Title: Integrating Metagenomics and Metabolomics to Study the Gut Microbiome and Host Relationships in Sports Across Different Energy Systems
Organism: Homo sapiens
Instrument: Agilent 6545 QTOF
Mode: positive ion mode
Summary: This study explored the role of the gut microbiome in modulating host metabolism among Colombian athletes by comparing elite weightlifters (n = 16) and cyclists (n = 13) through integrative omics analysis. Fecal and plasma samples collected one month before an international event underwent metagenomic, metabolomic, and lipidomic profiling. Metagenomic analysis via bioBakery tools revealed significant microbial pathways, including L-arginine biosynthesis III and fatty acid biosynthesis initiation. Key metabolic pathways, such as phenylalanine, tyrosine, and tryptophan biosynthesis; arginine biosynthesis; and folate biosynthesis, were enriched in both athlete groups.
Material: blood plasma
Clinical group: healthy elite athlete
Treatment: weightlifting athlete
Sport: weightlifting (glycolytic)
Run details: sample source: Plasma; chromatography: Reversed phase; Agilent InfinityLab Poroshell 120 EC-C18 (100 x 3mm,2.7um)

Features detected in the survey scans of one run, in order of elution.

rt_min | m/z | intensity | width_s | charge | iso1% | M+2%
12.69 | 301.217 | 4.9e3 | 4 | - | - | -
12.69 | 540.427 | 2.4e3 | 4 | - | - | -
12.69 | 372.347 | 2.1e3 | 6 | - | - | -
12.69 | 272.262 | 1.6e3 | 11 | - | - | -
12.69 | 613.453 | 1.4e3 | 6 | - | - | -
12.69 | 546.875 | 1.2e3 | 13 | - | - | -
12.71 | 416.369 | 1.4e3 | 16 | - | - | -
12.71 | 55.935 | 1.2e3 | 27 | - | - | -
12.72 | 569.429 | 2.4e3 | 10 | - | - | -
12.72 | 585.375 | 1.4e3 | 78 | - | - | -
12.72 | 614.451 | 1.3e3 | 4 | - | - | -
12.72 | 503.332 | 1.2e3 | 7 | - | - | -
12.74 | 524.366 | 5.1e3 | 6 | 2 | 32 | -
12.74 | 536.372 | 3.0e3 | 11 | - | - | -
12.74 | 515.848 | 1.8e3 | 8 | - | - | -
12.76 | 525.400 | 3.4e3 | 5 | 1 | 31 | -
12.76 | 494.336 | 1.2e3 | 10 | - | - | -
12.76 | 111.117 | 1.2e3 | 12 | - | - | -
12.77 | 363.311 | 5.5e3 | 6 | 1 | 24 | -
12.77 | 502.348 | 5.2e3 | 9 | 2 | 51 | -
12.77 | 385.293 | 4.8e3 | 7 | 1 | 29 | -
12.77 | 465.249 | 3.6e3 | 7 | - | - | -
12.77 | 503.205 | 3.4e3 | 5 | - | - | -
12.77 | 380.338 | 2.2e3 | 8 | - | - | -
12.77 | 570.426 | 1.9e3 | 4 | - | - | -
12.79 | 480.336 | 4.4e3 | 8 | 2 | 76 | -
12.79 | 487.231 | 4.3e3 | 7 | - | - | -
12.79 | 481.374 | 4.2e3 | 7 | - | - | -
12.79 | 191.143 | 3.6e3 | 6 | - | - | -
12.79 | 89.060 | 2.7e3 | 11 | - | - | -
12.79 | 401.266 | 1.3e3 | 6 | - | - | -
12.80 | 135.080 | 2.2e3 | 6 | - | - | -
12.80 | 471.822 | 2.1e3 | 9 | 2 | 91 | -
12.80 | 493.835 | 1.5e3 | 13 | - | - | -
12.80 | 165.054 | 1.3e3 | 31 | - | - | -
12.82 | 437.348 | 5.4e3 | 6 | 1 | 38 | -
12.82 | 311.295 | 4.6e3 | 5 | - | - | -
12.82 | 395.277 | 3.5e3 | 5 | - | - | -
12.82 | 355.284 | 2.7e3 | 4 | - | - | -
12.82 | 57.070 | 2.1e3 | 4 | - | - | -
12.82 | 117.935 | 2.0e3 | 17 | - | - | -
12.82 | 342.309 | 1.8e3 | 4 | - | - | -
12.82 | 772.469 | 1.7e3 | 8 | - | - | -
12.82 | 942.639 | 1.7e3 | 7 | 1 | 59 | -
12.82 | 281.247 | 1.6e3 | 22 | - | - | -
12.82 | 239.149 | 1.5e3 | 12 | - | - | -
12.82 | 327.201 | 1.3e3 | 14 | - | - | -
12.84 | 482.325 | 6.0e3 | 5 | 1 | 38 | -
12.84 | 341.306 | 4.5e3 | 4 | - | - | -
12.84 | 898.611 | 4.3e3 | 7 | 1 | 56 | -
12.84 | 305.269 | 3.5e3 | 5 | - | - | -
12.84 | 195.122 | 3.0e3 | 5 | - | - | -
12.84 | 449.810 | 2.8e3 | 7 | 2 | 79 | -
12.84 | 496.378 | 2.5e3 | 6 | - | - | -
12.84 | 366.322 | 2.3e3 | 5 | - | - | -
12.84 | 482.373 | 1.6e3 | 7 | - | - | -
12.84 | 151.097 | 1.5e3 | 9 | - | - | -
12.84 | 101.948 | 1.3e3 | 24 | - | - | -
12.85 | 458.322 | 3.6e3 | 7 | 2 | 67 | -
12.85 | 302.020 | 3.1e3 | 90 | - | - | -
12.85 | 227.201 | 1.9e3 | 11 | - | - | -
12.85 | 419.315 | 1.3e3 | 17 | - | - | -
12.85 | 118.097 | 1.2e3 | 26 | - | - | -
12.87 | 96.937 | 1.5e3 | 35 | - | - | -
12.87 | 427.796 | 1.5e3 | 6 | - | - | -
12.87 | 728.442 | 1.4e3 | 8 | - | - | -
12.87 | 436.309 | 1.4e3 | 5 | 2 | 49 | -
12.89 | 228.233 | 2.1e3 | 10 | - | - | -
12.89 | 427.390 | 2.0e3 | 5 | - | - | -
12.89 | 889.528 | 1.3e3 | 27 | - | - | -
12.90 | 719.568 | 1.3e3 | 13 | - | - | -
12.92 | 562.328 | 8.2e3 | 5 | 1 | 28 | -
12.92 | 646.278 | 6.1e3 | 5 | 1 | 39 | -
12.92 | 125.000 | 6.0e3 | 5 | - | - | -
12.92 | 623.292 | 3.6e3 | 5 | 1 | 39 | -
12.92 | 104.107 | 3.3e3 | 5 | - | - | -
12.92 | 626.297 | 2.6e3 | 4 | - | - | -
12.92 | 606.287 | 2.1e3 | 5 | - | - | -
12.92 | 822.539 | 1.9e3 | 9 | - | - | -
12.92 | 240.100 | 1.9e3 | 4 | - | - | -
12.92 | 744.554 | 1.3e3 | 15 | - | - | -
12.94 | 424.363 | 4.5e3 | 8 | 1 | 33 | -
12.94 | 407.337 | 3.8e3 | 7 | - | - | -
12.94 | 506.361 | 3.4e3 | 6 | - | - | -
12.94 | 780.593 | 2.9e3 | 13 | - | - | -
12.94 | 547.231 | 2.1e3 | 7 | - | - | -
12.94 | 141.114 | 1.9e3 | 30 | - | - | -
12.94 | 613.259 | 1.7e3 | 4 | - | - | -
12.94 | 536.165 | 1.3e3 | 21 | - | - | -
12.95 | 429.319 | 6.1e3 | 7 | 1 | 37 | -
12.95 | 531.258 | 3.5e3 | 7 | 1 | 40 | -
12.95 | 259.170 | 2.7e3 | 6 | - | - | -
12.95 | 865.527 | 1.3e3 | 19 | 1 | 58 | -
12.95 | 158.154 | 1.2e3 | 19 | - | - | -
12.97 | 768.548 | 3.5e3 | 16 | - | - | -
12.97 | 395.240 | 2.9e3 | 5 | - | - | -
12.97 | 463.342 | 1.9e3 | 18 | - | - | -
12.97 | 167.994 | 1.9e3 | 8 | - | - | -
12.97 | 405.338 | 1.4e3 | 6 | - | - | -
12.97 | 705.479 | 1.3e3 | 13 | - | - | -
